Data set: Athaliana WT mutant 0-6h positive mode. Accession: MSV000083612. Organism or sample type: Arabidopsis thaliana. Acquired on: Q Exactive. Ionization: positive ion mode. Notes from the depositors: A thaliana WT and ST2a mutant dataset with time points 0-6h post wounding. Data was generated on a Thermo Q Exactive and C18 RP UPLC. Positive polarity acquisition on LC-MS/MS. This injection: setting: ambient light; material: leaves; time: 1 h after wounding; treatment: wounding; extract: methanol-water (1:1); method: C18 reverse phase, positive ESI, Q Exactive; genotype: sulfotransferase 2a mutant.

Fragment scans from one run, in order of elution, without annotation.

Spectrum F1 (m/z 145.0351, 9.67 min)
# m/z (Th)  int %
145.035  8
140.030  3
122.019  100
121.966  16
120.024  2
104.009  3
99.004  4
97.008  33
93.037  7
80.993  2
78.998  18
75.027  5
62.930  18
60.987  17
55.055  2

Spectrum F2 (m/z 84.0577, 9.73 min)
# m/z (Th)  int %
84.056  100
71.080  1
70.943  1
65.895  1
56.050  29

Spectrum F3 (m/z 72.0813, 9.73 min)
# m/z (Th)  int %
72.081  100
57.058  14
56.050  1
55.055  36
53.039  1

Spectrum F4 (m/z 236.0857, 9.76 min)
# m/z (Th)  int %
219.017  11
208.014  10
202.986  10
201.007  11
195.087  7
195.059  12
191.022  14
177.007  17
173.012  37
166.988  6
161.065  7
158.997  27
149.012  8
134.997  10
131.002  14
116.986  40
112.991  15
98.976  100
84.960  19
57.071  14
56.965  28
53.003  5

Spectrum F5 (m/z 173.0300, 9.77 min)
# m/z (Th)  int %
173.030  9
150.014  78
145.035  7
132.004  18
122.019  100
104.009  5
99.004  47
97.008  14
90.904  3
80.993  7
78.998  9
60.987  6

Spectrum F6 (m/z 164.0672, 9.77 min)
# m/z (Th)  int %
159.061  3
141.051  10
136.045  5
123.041  13
118.035  43
105.037  4
100.025  100
82.014  15

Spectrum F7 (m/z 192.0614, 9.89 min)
# m/z (Th)  int %
169.035  4
151.035  14
146.030  14
133.068  3
128.053  16
128.019  100
123.964  4
123.040  5
123.014  3
118.035  12
110.009  10
105.004  38
100.025  45
86.993  33
82.014  14
79.055  3
71.991  6
69.070  21
68.983  20
68.953  4
68.943  3
56.965  4

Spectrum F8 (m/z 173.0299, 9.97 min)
# m/z (Th)  int %
173.030  10
150.014  84
145.035  7
132.004  20
122.020  100
104.009  4
99.004  52
97.008  15
90.904  3
80.993  7
78.998  10
60.987  7

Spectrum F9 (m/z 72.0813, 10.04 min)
# m/z (Th)  int %
72.081  100
57.058  14
56.050  1
55.055  41
53.039  1

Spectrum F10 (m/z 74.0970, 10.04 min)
# m/z (Th)  int %
74.097  100
57.071  23
57.034  5
56.050  8
53.003  1

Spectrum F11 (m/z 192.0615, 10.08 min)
# m/z (Th)  int %
133.068  16
128.053  78
128.019  15
105.004  4
100.025  6
86.993  6
84.081  2
82.014  3
71.991  23
69.071  100
68.983  3
67.055  3
65.006  4
53.003  3

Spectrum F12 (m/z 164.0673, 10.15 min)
# m/z (Th)  int %
141.051  11
141.033  2
140.030  2
136.046  5
123.041  14
118.035  45
105.037  4
100.025  100
82.014  14

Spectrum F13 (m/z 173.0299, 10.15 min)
# m/z (Th)  int %
173.030  10
150.014  78
145.035  7
132.004  18
122.019  100
104.009  4
99.004  51
97.008  14
90.904  3
80.993  7
78.998  9
60.987  8

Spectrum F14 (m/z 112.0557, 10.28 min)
# m/z (Th)  int %
101.012  5
100.025  42
99.041  4
98.008  19
93.986  3
89.040  58
89.002  100
83.061  3
80.035  66
79.997  3
70.942  4
70.066  19
70.041  3
60.045  5
59.931  4
58.961  6
56.965  7

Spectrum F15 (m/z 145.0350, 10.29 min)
# m/z (Th)  int %
145.035  9
140.030  3
122.019  100
121.966  35
120.024  3
104.009  3
103.956  3
99.004  3
97.008  32
93.037  6
78.998  17
75.027  5
62.930  32
60.987  12

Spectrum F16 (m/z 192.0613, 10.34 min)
# m/z (Th)  int %
169.035  2
151.035  13
146.030  11
128.019  100
123.964  4
123.041  2
123.014  5
118.035  9
110.009  9
105.004  28
100.025  41
86.993  28
82.014  11
69.070  7
68.983  13
68.953  4
68.943  2
56.966  3

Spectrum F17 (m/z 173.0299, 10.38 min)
# m/z (Th)  int %
173.030  11
150.014  82
145.035  8
132.004  19
122.019  100
104.009  4
99.004  51
97.008  13
90.904  4
80.993  7
78.998  9
60.987  7

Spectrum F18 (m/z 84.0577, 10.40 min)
# m/z (Th)  int %
84.056  100
67.030  2
56.050  30

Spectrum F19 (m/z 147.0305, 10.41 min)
# m/z (Th)  int %
147.031  13
142.025  10
124.015  100
123.964  25
122.019  4
120.024  2
119.086  3
105.954  3
102.046  3
99.064  2
99.004  4
97.008  17
91.055  2
88.030  2
83.069  3
78.998  9
65.006  3
64.928  26
61.011  4
60.987  9
56.058  6
55.055  5

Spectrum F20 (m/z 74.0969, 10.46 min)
# m/z (Th)  int %
74.097  100
57.071  23
57.034  4
56.050  9
53.003  1

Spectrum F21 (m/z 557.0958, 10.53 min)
# m/z (Th)  int %
355.978  3
350.972  2
341.120  6
332.962  22
318.104  20
314.951  3
300.094  38
284.099  3
260.099  3
242.088  5
177.007  5
158.996  9
140.002  5
134.997  11
128.986  2
116.986  44
110.976  2
98.976  100
84.960  3
56.965  45

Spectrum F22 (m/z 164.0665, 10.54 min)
# m/z (Th)  int %
159.061  3
141.051  12
141.033  2
140.030  2
136.045  6
123.040  14
118.035  48
105.037  3
100.025  100
82.014  15

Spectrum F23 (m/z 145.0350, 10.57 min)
# m/z (Th)  int %
145.035  10
140.030  3
122.019  100
121.966  21
120.024  3
104.009  3
99.004  3
97.008  29
93.037  7
78.998  18
75.027  4
62.930  20
60.987  15

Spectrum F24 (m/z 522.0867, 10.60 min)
# m/z (Th)  int %
522.088  5
336.963  4
310.345  3
280.078  10
278.082  8
273.002  7
250.085  3
241.012  11
223.040  4
184.073  4
175.018  4
166.970  3
165.013  5
142.938  100
133.008  3
132.061  4
121.008  5
104.993  25
102.969  3
97.008  5
81.972  3
69.070  7

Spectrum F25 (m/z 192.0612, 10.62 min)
# m/z (Th)  int %
169.035  5
151.035  15
146.030  18
128.053  2
128.019  100
123.965  4
123.040  5
123.014  5
118.035  11
110.009  11
105.004  35
100.025  49
86.993  35
82.014  13
69.071  2
68.983  20
68.953  5
68.943  5
64.928  2
56.966  3

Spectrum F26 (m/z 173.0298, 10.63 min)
# m/z (Th)  int %
173.030  9
150.014  83
149.940  3
145.035  7
132.004  20
122.019  100
104.009  4
99.004  49
97.008  15
90.904  6
80.993  6
78.998  9
60.987  7

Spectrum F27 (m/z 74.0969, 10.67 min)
# m/z (Th)  int %
74.097  100
70.103  1
62.920  1
57.071  25
57.034  4
56.050  9

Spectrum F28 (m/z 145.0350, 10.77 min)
# m/z (Th)  int %
145.035  7
140.030  3
122.019  95
121.966  100
104.009  4
103.956  12
99.004  3
97.008  21
93.037  4
78.998  20
75.027  3
62.930  95
60.987  19

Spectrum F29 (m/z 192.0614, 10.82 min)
# m/z (Th)  int %
169.035  3
151.035  15
146.030  15
128.053  2
128.019  100
123.965  5
123.040  3
123.014  4
118.035  10
110.009  9
105.004  36
100.025  41
91.055  2
86.993  27
82.014  12
68.983  18
68.953  5
68.943  9
64.928  2

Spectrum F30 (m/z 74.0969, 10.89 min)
# m/z (Th)  int %
74.097  100
57.071  27
57.034  3
56.050  10
53.003  1
